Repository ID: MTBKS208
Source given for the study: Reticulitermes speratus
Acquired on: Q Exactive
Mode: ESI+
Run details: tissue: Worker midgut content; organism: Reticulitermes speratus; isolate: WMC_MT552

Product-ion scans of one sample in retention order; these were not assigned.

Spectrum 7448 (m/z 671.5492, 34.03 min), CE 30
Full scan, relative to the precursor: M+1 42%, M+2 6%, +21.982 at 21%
intense: [234.222]
moderate: [528.515]
faint: [235.225,336.326,529.519]

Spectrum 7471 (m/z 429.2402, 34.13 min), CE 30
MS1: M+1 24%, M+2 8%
intense: [55.984,173.118,327.077]
moderate: [50.943]

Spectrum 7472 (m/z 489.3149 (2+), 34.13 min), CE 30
intense: [89.061,133.086]
moderate: [87.045,91.592,177.112]
faint: [73.029,80.055,102.068,124.081,149.117,155.100,199.126,221.138,308.049]

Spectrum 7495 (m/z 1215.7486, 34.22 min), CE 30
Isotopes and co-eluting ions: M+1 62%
intense: [1215.753]
moderate: [179.987,224.248,584.402]

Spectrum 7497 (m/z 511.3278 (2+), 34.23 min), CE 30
intense: [89.061,133.086]
moderate: [87.045,91.595,124.081,177.112]
faint: [126.118,131.071,204.902,269.373,324.386,357.007,572.845,623.269]

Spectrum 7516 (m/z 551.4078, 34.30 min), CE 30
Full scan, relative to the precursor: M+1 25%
intense: [91.590,91.596]
moderate: [57.470,60.794,65.449,71.379,115.201,164.843,194.421,245.808,343.178]

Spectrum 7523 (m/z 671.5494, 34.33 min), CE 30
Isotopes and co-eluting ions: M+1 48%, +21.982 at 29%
intense: [206.191]
moderate: [207.194,234.222,528.513,529.516]
faint: [59.987,61.902,104.135,154.966,235.225,394.480,515.022]

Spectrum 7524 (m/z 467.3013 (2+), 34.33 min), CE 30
intense: [89.061,133.086]
moderate: [177.112]
faint: [73.029,80.055,87.045,91.590,91.597,102.068,124.081,134.089,149.117,155.099,221.139]

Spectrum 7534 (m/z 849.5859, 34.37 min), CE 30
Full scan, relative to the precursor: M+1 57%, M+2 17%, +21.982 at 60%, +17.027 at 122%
intense: [71.086,85.102]
moderate: [590.563]
faint: [81.071,86.097,99.118,104.070,146.982,333.917,348.886,452.152]

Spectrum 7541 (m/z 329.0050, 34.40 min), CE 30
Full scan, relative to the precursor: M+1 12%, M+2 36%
intense: [98.985]
faint: [159.042,174.992,184.969]

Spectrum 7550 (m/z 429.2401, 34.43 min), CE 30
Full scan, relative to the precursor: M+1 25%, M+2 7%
intense: [91.591,91.597,327.079]
moderate: [53.608,107.558,139.588,151.008,164.622,218.468,358.438]

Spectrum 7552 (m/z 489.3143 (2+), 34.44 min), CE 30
intense: [89.061,133.086]
moderate: [87.045,91.593,177.113]
faint: [73.029,80.055,102.068,131.070,146.094,149.117,155.099,164.104,327.252]

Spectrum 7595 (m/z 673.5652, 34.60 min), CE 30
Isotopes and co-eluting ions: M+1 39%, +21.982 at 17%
intense: [530.528,531.533,549.546]
moderate: [68.952,71.086,120.993,142.996,149.026,220.908,236.237,264.270,347.044,532.534,621.986]

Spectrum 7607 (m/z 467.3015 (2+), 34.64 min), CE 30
intense: [89.061,133.087]
moderate: [91.591,177.113]
faint: [73.029,80.055,87.044,102.068,124.081,131.071,149.118,155.099,199.125,221.139]

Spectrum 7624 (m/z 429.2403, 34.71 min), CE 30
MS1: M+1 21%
intense: [86.097,313.206,321.212,339.221]
moderate: [113.986,125.000,223.116,263.008,295.193,314.212,327.078,331.216,355.253,393.155]

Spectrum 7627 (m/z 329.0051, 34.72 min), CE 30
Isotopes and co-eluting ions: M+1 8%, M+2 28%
intense: [98.985]
faint: [159.043,174.993,176.989,184.970]

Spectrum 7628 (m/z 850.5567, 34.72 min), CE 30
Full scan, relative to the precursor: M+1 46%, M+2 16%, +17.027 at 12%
intense: [146.982]
moderate: [86.097,577.518,599.502,723.494]
faint: [82.034,127.064,160.177,387.039,420.118,478.331,600.509,714.903,782.560]

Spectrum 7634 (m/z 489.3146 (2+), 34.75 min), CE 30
intense: [89.061,133.087]
moderate: [87.045,177.113]
faint: [73.029,90.064,91.590,91.596,102.068,124.081,134.090,155.100,221.139,327.252]

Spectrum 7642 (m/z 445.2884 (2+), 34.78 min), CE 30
intense: [89.061,133.086]
moderate: [177.113,203.129]
faint: [73.029,87.045,90.064,91.590,91.596,102.068,139.113,149.118,204.131,359.030]

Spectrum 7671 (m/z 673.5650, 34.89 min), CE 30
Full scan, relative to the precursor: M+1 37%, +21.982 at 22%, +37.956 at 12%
intense: [236.237,530.529,531.536,549.544]
moderate: [69.071,83.087,121.920,237.242,238.061,309.915,336.326,546.571,548.539]

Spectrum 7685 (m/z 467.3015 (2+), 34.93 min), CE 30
intense: [89.061,133.087]
moderate: [87.045,177.112]
faint: [73.029,80.055,90.064,91.590,102.068,107.071,124.081,149.117,155.100,221.139]

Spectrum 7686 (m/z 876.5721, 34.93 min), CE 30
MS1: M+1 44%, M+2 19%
intense: [146.982]
moderate: [86.097,504.344,603.533,625.518,626.517,749.512]
faint: [95.086,135.117,445.273,467.251,750.516,808.579,809.579]

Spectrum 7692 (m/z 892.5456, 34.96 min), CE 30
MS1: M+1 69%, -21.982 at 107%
intense: [86.097,146.982,162.956]
moderate: [504.345,603.537,625.519,749.509,765.478]
faint: [69.071,81.071,104.108,184.074,505.355,808.578]

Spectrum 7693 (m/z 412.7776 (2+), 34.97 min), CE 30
intense: [321.211,339.221,504.346]
moderate: [86.097,91.595,340.224,381.267,505.349]
faint: [75.617,103.486,132.277,163.016,377.042,433.110]

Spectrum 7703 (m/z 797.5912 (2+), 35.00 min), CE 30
intense: [184.074]
moderate: [146.982,625.519]
faint: [185.077,504.346,603.536,626.522,749.511,750.514,808.586,809.587]

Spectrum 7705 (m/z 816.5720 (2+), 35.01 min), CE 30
intense: [146.982,162.956,625.518]
moderate: [504.348,603.536,604.538,626.523,749.510,750.512,765.487,766.490,808.584,809.588,824.558]

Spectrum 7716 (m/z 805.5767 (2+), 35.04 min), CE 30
intense: [184.074,504.347]
moderate: [505.351,765.480,824.550]
faint: [162.955,445.271,603.538,604.542,666.292,766.487,825.561,1106.813,1107.806]

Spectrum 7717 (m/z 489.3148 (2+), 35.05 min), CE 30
intense: [89.061,133.086]
moderate: [177.112,207.102]
faint: [73.029,80.055,87.045,91.595,102.068,124.082,146.095,149.117,155.099,327.255]

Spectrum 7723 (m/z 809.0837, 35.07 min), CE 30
intense: [146.982]
moderate: [86.097,625.518]
faint: [69.071,81.071,95.086,467.255,603.535,604.538,626.521,749.511]

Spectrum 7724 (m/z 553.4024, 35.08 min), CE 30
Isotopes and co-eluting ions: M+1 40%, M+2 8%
intense: [61.918,86.055,93.877,139.074,416.128,442.817]

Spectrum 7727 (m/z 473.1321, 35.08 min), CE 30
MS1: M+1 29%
intense: [207.103,305.165,339.222,406.856,451.524,473.128]

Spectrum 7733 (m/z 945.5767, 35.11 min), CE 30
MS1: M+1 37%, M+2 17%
intense: [86.097,301.001,504.346]
moderate: [104.108,146.982,184.074,270.990,343.048,505.348]
faint: [163.016,441.126,445.274,505.769,789.656]

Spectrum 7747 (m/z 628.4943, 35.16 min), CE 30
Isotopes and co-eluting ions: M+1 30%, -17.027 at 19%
intense: [67.055,81.071,95.086,121.102,145.101,147.118,173.134,229.195,307.916,365.268,507.451,534.647]
moderate: [109.858,434.835]

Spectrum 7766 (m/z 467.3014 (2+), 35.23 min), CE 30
intense: [89.061,133.086]
moderate: [87.045,91.593,102.068,177.112]
faint: [73.029,80.055,124.081,149.117,155.100,199.126,221.139,578.250]

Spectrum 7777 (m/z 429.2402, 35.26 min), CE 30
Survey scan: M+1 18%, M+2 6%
intense: [58.059,76.990,90.978,116.907,141.016,203.125,240.101]

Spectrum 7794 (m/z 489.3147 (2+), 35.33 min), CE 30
intense: [89.061,133.086]
moderate: [91.594,177.113,207.102]
faint: [73.029,87.045,102.068,103.026,117.092,130.580,146.095,149.118,221.139]

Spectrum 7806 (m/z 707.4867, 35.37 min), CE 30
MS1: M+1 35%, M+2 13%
intense: [109.102,495.267,551.332]
moderate: [60.001,60.998,97.012,125.958,231.808,232.932,607.393]

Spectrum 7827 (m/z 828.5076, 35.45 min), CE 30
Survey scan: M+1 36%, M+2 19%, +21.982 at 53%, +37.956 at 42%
intense: [475.215]
moderate: [339.221,444.222,457.203,476.218,517.259]
faint: [197.985,321.211,339.290,440.222,500.247,518.259,782.499,783.504]

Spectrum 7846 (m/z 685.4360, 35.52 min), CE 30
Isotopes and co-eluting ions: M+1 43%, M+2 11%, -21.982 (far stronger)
intense: [685.437]
faint: [67.055,73.048,81.071,83.050,91.058,95.086,109.102,167.058,220.207,225.045,359.030,360.033,493.391]

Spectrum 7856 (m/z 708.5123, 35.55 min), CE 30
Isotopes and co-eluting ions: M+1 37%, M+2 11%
intense: [495.268,551.331]
moderate: [439.204,496.268,552.331,607.391]
faint: [95.087,134.055,266.231,417.126,645.673]

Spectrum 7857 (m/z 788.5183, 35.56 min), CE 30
intense: [184.074]
moderate: [185.077]
faint: [86.097,167.980,186.078,441.238,506.264,788.518]

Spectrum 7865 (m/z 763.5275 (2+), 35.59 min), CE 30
intense: [184.074,475.215,598.223,603.537]
moderate: [121.101,265.253,457.205,476.214,517.260,555.180,604.537,611.206,875.458,876.451]

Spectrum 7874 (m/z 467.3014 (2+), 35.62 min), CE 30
intense: [89.061,133.086]
moderate: [91.595,177.113]
faint: [73.029,80.055,87.045,90.064,102.068,107.071,124.081,149.118,155.099,221.139]

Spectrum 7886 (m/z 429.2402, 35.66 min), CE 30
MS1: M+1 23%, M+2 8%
intense: [91.590,91.596,327.078]
moderate: [54.868,55.804,57.147,57.222,57.648,63.690,77.895,78.509,103.679,164.698]

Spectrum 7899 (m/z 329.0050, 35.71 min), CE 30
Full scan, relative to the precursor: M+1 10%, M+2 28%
intense: [98.985]
faint: [159.042,174.992,184.969]

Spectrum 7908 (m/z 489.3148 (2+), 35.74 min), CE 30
intense: [89.061,133.086]
moderate: [87.045,91.591,177.112]
faint: [73.029,80.055,102.068,124.081,146.094,149.118,155.099,221.139,327.255]

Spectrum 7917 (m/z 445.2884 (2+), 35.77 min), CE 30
intense: [89.061,133.086]
moderate: [91.592,177.112,203.128]
faint: [73.029,80.055,87.045,102.068,124.081,139.112,155.099,204.132,359.028]

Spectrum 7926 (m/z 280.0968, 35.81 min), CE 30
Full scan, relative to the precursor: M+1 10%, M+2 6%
intense: [149.024]
moderate: [135.946,150.027,153.956]
faint: [57.071,90.977,118.943,136.954,160.990,177.992,179.001,196.003,209.081,221.047]

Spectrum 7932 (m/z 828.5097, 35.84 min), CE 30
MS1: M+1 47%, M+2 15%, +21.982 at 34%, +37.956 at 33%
intense: [223.972,477.230]
moderate: [99.081,179.933,197.984,206.189,319.196,337.205,459.217,475.215,621.649,739.463]

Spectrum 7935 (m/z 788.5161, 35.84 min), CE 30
intense: [184.074]
moderate: [788.520]
faint: [86.097,167.980,185.077,504.249]

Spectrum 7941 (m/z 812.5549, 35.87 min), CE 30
intense: [184.074]
moderate: [162.956,207.998]
faint: [61.050,67.055,86.097,103.032,120.967,138.940,194.232,745.156]

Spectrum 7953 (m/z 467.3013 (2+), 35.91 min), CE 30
intense: [89.061,133.086]
moderate: [177.112]
faint: [73.029,80.055,87.045,91.595,102.068,107.071,124.081,146.094,149.118,155.099,221.138]

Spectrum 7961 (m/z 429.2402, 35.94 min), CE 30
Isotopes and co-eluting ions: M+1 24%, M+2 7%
intense: [91.592]
moderate: [71.087,94.653,106.673,140.603,327.075]
faint: [77.113]

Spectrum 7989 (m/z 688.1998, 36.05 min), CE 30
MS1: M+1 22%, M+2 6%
intense: [91.058,360.031,361.026]
moderate: [73.048,167.056,227.040,239.095,241.093,287.007,358.069,359.029,362.030,363.025,562.559]

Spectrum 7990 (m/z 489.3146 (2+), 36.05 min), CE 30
intense: [89.061,133.086]
moderate: [102.068,177.112]
faint: [73.029,80.055,87.045,91.591,107.071,124.081,149.118,155.100,199.125,327.254]

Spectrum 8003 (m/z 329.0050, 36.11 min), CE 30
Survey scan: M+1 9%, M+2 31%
intense: [98.985]
faint: [159.042,174.992,184.970]

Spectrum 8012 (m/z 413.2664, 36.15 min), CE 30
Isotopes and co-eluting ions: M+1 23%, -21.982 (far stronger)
intense: [226.967,251.004,269.014,311.060]
moderate: [71.917,90.987,96.082,192.961,284.058,413.264]
faint: [53.043]

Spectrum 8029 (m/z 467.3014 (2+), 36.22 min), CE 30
intense: [89.061,133.086]
moderate: [177.113]
faint: [73.029,80.055,87.045,91.590,91.596,102.069,107.071,124.081,134.089,149.118,221.140]

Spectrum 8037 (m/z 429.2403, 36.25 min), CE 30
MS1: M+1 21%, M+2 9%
intense: [90.977,327.078]
moderate: [199.822,224.775,392.324,394.458]

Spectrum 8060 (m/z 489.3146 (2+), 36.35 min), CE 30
intense: [89.061,133.086]
moderate: [91.592,177.113]
faint: [73.029,80.055,87.045,102.068,107.071,124.081,149.118,155.099,199.126,327.252]
